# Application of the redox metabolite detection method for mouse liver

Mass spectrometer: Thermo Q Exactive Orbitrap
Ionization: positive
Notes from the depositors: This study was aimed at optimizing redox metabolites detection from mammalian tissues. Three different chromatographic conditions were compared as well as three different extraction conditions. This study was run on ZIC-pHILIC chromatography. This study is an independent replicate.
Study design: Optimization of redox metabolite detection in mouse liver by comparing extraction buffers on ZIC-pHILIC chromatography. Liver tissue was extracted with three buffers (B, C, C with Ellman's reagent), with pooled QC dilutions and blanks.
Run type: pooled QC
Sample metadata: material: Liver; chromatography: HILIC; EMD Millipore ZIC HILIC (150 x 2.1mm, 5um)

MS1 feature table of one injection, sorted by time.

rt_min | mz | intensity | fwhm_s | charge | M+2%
17.03 | 102.013 | 3.8e4 | 208 | - | -
17.03 | 327.078 | 2.5e4 | 243 | - | -
17.03 | 100.039 | 2.4e4 | 36 | - | -
17.03 | 184.133 | 2.4e4 | 30 | - | -
17.06 | 759.220 | 2.4e4 | 47 | - | -
17.06 | 204.087 | 2.3e4 | 27 | - | -
17.08 | 188.129 | 2.7e4 | 116 | - | -
17.11 | 183.138 | 2.4e4 | 142 | - | -
17.11 | 156.102 | 2.4e4 | 74 | - | -
17.11 | 247.227 | 2.3e4 | 15 | - | -
17.13 | 311.945 | 3.7e4 | 181 | - | -
17.16 | 120.102 | 5.5e4 | 180 | - | -
17.18 | 181.122 | 2.7e4 | 112 | - | -
17.21 | 182.024 | 2.8e4 | 107 | - | -
17.28 | 251.070 | 2.3e4 | 29 | - | -
17.31 | 256.983 | 4.0e4 | 101 | - | -
17.31 | 226.097 | 2.6e4 | 136 | - | -
17.33 | 280.983 | 4.3e4 | 148 | - | -
17.38 | 452.880 | 3.1e4 | 21 | - | -
17.38 | 217.107 | 2.8e4 | 125 | - | -
17.38 | 482.405 | 2.6e4 | 68 | - | -
17.38 | 148.061 | 2.4e4 | 23 | - | -
17.48 | 332.999 | 2.8e4 | 318 | - | -
17.51 | 159.065 | 2.7e4 | 133 | - | -
17.53 | 174.001 | 6.2e4 | 157 | - | -
17.56 | 170.118 | 2.7e4 | 199 | - | -
17.58 | 203.223 | 2.4e4 | 192 | - | -
17.63 | 139.018 | 1.3e5 | 8 | - | -
17.63 | 580.322 | 3.5e4 | 139 | - | -
17.66 | 251.070 | 2.4e4 | 101 | - | -
17.66 | 317.149 | 2.3e4 | 26 | - | -
17.68 | 230.175 | 2.8e4 | 152 | - | -
17.71 | 98.984 | 4.3e4 | 39 | - | -
17.73 | 181.939 | 3.9e4 | 36 | - | -
17.76 | 346.982 | 2.9e4 | 125 | - | -
17.76 | 194.154 | 2.6e4 | 86 | - | -
17.78 | 139.018 | 1.2e5 | 14 | - | -
17.81 | 351.937 | 8.2e4 | 187 | - | -
17.81 | 375.925 | 2.9e4 | 103 | - | -
17.81 | 211.952 | 2.5e4 | 56 | - | -
17.81 | 685.202 | 2.5e4 | 160 | - | -
17.81 | 664.462 | 2.3e4 | 38 | - | -
17.83 | 342.139 | 1.1e5 | 6 | - | -
17.83 | 222.965 | 2.9e4 | 27 | - | -
17.83 | 237.170 | 2.7e4 | 101 | - | -
17.86 | 137.071 | 2.3e4 | 71 | - | -
17.89 | 221.017 | 3.6e4 | 110 | - | -
17.91 | 352.921 | 2.9e4 | 219 | - | -
17.91 | 122.096 | 2.7e4 | 121 | - | -
17.96 | 274.944 | 8.9e4 | 193 | - | -
18.01 | 233.967 | 7.3e4 | 177 | - | -
18.04 | 257.967 | 5.3e4 | 193 | - | -
18.09 | 375.937 | 5.1e4 | 196 | - | -
18.11 | 96.044 | 2.4e4 | 66 | - | -
18.14 | 251.978 | 3.0e4 | 175 | - | -
18.14 | 438.841 | 2.7e4 | 148 | - | -
18.16 | 300.923 | 2.8e4 | 149 | - | -
18.16 | 335.907 | 2.4e4 | 130 | - | -
18.16 | 413.884 | 2.4e4 | 127 | - | -
18.19 | 254.175 | 2.4e4 | 53 | - | -
18.19 | 191.128 | 2.3e4 | 56 | - | -
18.21 | 158.118 | 3.3e4 | 384 | - | -
18.24 | 250.994 | 2.6e4 | 125 | - | -
18.26 | 375.902 | 2.9e4 | 50 | - | -
18.29 | 197.017 | 1.4e5 | 184 | - | -
18.29 | 139.018 | 1.3e5 | 47 | - | -
18.29 | 274.994 | 8.2e4 | 184 | - | -
18.29 | 157.086 | 2.9e4 | 112 | - | -
18.31 | 340.267 | 5.0e4 | 214 | - | -
18.34 | 123.080 | 3.2e4 | 118 | - | -
18.36 | 198.001 | 1.5e5 | 214 | - | -
18.39 | 298.922 | 2.4e4 | 38 | - | -
18.41 | 297.960 | 9.5e4 | 223 | - | -
18.41 | 196.967 | 4.5e4 | 78 | - | -
18.46 | 212.165 | 2.4e4 | 56 | - | -
18.49 | 226.097 | 2.4e4 | 74 | - | -
18.51 | 273.960 | 9.1e4 | 157 | - | -
18.51 | 139.050 | 6.0e4 | 23 | - | -
18.51 | 334.873 | 3.3e4 | 181 | - | -
18.54 | 98.984 | 3.9e4 | 17 | - | -
18.54 | 117.102 | 2.6e4 | 140 | - | -
18.54 | 137.096 | 2.3e4 | 157 | - | -
18.54 | 445.119 | 2.3e4 | 72 | - | -
18.61 | 261.121 | 2.9e4 | 151 | - | -
18.61 | 140.107 | 2.3e4 | 72 | - | -
18.64 | 225.196 | 3.3e4 | 89 | - | -
18.69 | 374.903 | 1.4e5 | 187 | - | -
18.69 | 285.200 | 2.3e4 | 81 | - | -
18.71 | 214.180 | 2.8e4 | 63 | - | -
18.71 | 146.081 | 2.5e4 | 169 | - | -
18.71 | 112.076 | 2.3e4 | 33 | - | -
18.74 | 332.005 | 2.6e4 | 125 | - | -
18.79 | 126.055 | 8.1e4 | 12 | - | -
18.82 | 139.018 | 1.0e5 | 9 | - | -
18.82 | 112.095 | 2.5e4 | 158 | - | -
18.84 | 74.099 | 2.8e4 | 18 | - | -
18.84 | 215.974 | 2.7e4 | 136 | - | -
18.84 | 340.916 | 2.6e4 | 74 | - | -
18.87 | 535.265 | 2.8e4 | 284 | - | -
18.89 | 139.050 | 5.8e4 | 15 | - | -
18.89 | 163.112 | 2.2e4 | 44 | - | -
18.92 | 126.055 | 8.4e4 | 12 | - | -
18.92 | 165.087 | 4.3e4 | 36 | - | -
18.92 | 182.024 | 2.6e4 | 66 | - | -
18.92 | 137.071 | 2.4e4 | 77 | - | -
18.92 | 322.295 | 2.2e4 | 29 | - | -
18.94 | 139.018 | 1.1e5 | 24 | - | -
18.94 | 219.983 | 7.9e4 | 148 | - | -
18.99 | 296.926 | 1.8e5 | 173 | - | -
18.99 | 297.925 | 3.0e4 | 57 | - | -
19.02 | 422.864 | 3.7e4 | 77 | - | -
19.04 | 195.983 | 2.6e4 | 81 | - | -
19.04 | 162.099 | 2.4e4 | 9 | - | -
19.07 | 400.856 | 4.0e4 | 47 | - | -
19.09 | 126.055 | 7.2e4 | 12 | - | -
19.09 | 211.169 | 2.4e4 | 23 | - | -
19.09 | 166.098 | 2.3e4 | 27 | - | -
19.12 | 202.922 | 2.6e5 | 92 | - | -
19.12 | 342.139 | 9.4e4 | 8 | - | -
19.12 | 300.897 | 3.9e4 | 63 | - | -
19.12 | 220.133 | 3.7e4 | 198 | - | -
19.14 | 203.053 | 8.1e4 | 18 | - | -
19.14 | 327.116 | 4.0e4 | 18 | - | -
19.14 | 280.162 | 2.5e4 | 26 | - | -
19.17 | 202.069 | 1.1e5 | 42 | - | -
19.17 | 234.149 | 2.5e4 | 20 | - | -
19.17 | 214.940 | 2.3e4 | 56 | - | -
19.19 | 268.893 | 1.1e5 | 47 | - | -
19.19 | 362.898 | 8.0e4 | 63 | - | -
19.19 | 457.158 | 3.4e4 | 101 | - | -
19.19 | 194.154 | 2.5e4 | 42 | - | -
19.19 | 366.869 | 2.3e4 | 23 | - | -
19.22 | 140.972 | 1.7e5 | 74 | - | -
19.22 | 218.949 | 1.3e5 | 66 | - | -
19.22 | 292.908 | 5.1e4 | 38 | - | -
19.22 | 284.920 | 3.9e4 | 29 | - | -
19.22 | 240.931 | 3.4e4 | 27 | - | -
19.22 | 138.066 | 2.9e4 | 20 | - | -
19.24 | 308.886 | 1.5e5 | 27 | - | -
19.24 | 322.879 | 3.9e4 | 23 | - | -
19.24 | 280.911 | 2.9e4 | 47 | - | -
19.24 | 84.044 | 2.5e4 | 47 | - | -
19.24 | 114.055 | 2.4e4 | 32 | - | -
19.27 | 186.944 | 9.1e4 | 97 | - | -
19.27 | 139.050 | 6.2e4 | 57 | - | -
19.27 | 226.936 | 5.9e4 | 36 | - | -
19.27 | 348.878 | 3.7e4 | 32 | - | -
19.27 | 398.872 | 3.7e4 | 50 | - | -
19.27 | 89.107 | 3.7e4 | 42 | - | -
19.27 | 186.912 | 3.1e4 | 24 | - | -
19.27 | 202.934 | 2.6e4 | 26 | - | -
19.27 | 499.205 | 2.6e4 | 21 | - | -
19.27 | 223.096 | 2.5e4 | 72 | - | -
19.27 | 388.851 | 2.4e4 | 18 | - | -
19.29 | 454.842 | 6.1e4 | 50 | - | -
19.29 | 206.943 | 4.4e4 | 57 | - | -
19.29 | 226.904 | 2.7e4 | 24 | - | -
19.29 | 396.848 | 2.3e4 | 9 | - | -
19.29 | 356.856 | 2.3e4 | 6 | - | -
19.32 | 374.857 | 9.8e4 | 51 | - | -
19.32 | 173.117 | 3.6e4 | 27 | - | -
19.32 | 480.822 | 3.5e4 | 50 | - | -
19.32 | 346.895 | 3.5e4 | 29 | - | -
19.32 | 478.838 | 2.5e4 | 26 | - | -
19.32 | 332.900 | 2.4e4 | 23 | - | -
19.34 | 414.850 | 1.0e5 | 51 | - | -
19.34 | 242.914 | 9.4e4 | 47 | - | -
19.34 | 484.895 | 7.3e4 | 50 | - | -
19.34 | 358.880 | 3.4e4 | 53 | - | -
19.37 | 180.964 | 1.5e5 | 59 | - | -
19.37 | 692.749 | 3.8e4 | 41 | - | -
19.37 | 306.902 | 3.3e4 | 29 | - | -
19.39 | 546.794 | 8.0e4 | 50 | - | -
19.39 | 128.948 | 4.0e4 | 35 | - | -
19.39 | 312.907 | 3.9e4 | 45 | - | -
19.39 | 140.107 | 2.4e4 | 74 | - | -
19.39 | 239.103 | 2.4e4 | 41 | - | -
19.39 | 151.075 | 2.3e4 | 100 | - | -
19.42 | 139.018 | 5.8e4 | 83 | - | -
19.42 | 378.905 | 4.1e4 | 48 | - | -
19.44 | 586.786 | 5.1e4 | 45 | - | -
19.47 | 380.900 | 2.9e4 | 39 | - | -
19.47 | 516.816 | 2.5e4 | 9 | - | -
19.47 | 152.071 | 2.3e4 | 80 | - | -
19.49 | 584.799 | 5.9e4 | 33 | - | -
19.49 | 557.247 | 5.2e4 | 60 | - | -
19.49 | 418.871 | 4.9e4 | 45 | - | -
19.49 | 866.726 | 3.7e4 | 30 | - | -
19.52 | 645.810 | 3.3e4 | 24 | - | -
19.52 | 317.191 | 2.8e4 | 42 | - | -
19.52 | 664.784 | 2.3e4 | 11 | - | -
19.54 | 594.801 | 4.7e4 | 35 | - | -
19.54 | 928.756 | 4.2e4 | 12 | - | -
19.54 | 444.851 | 3.2e4 | 44 | - | -
19.57 | 519.838 | 4.8e4 | 23 | - | -
19.57 | 581.837 | 4.5e4 | 35 | - | -
19.57 | 718.802 | 3.9e4 | 30 | - | -
19.57 | 526.883 | 3.8e4 | 41 | - | -
19.57 | 906.774 | 3.8e4 | 32 | - | -
19.57 | 496.820 | 3.3e4 | 27 | - | -
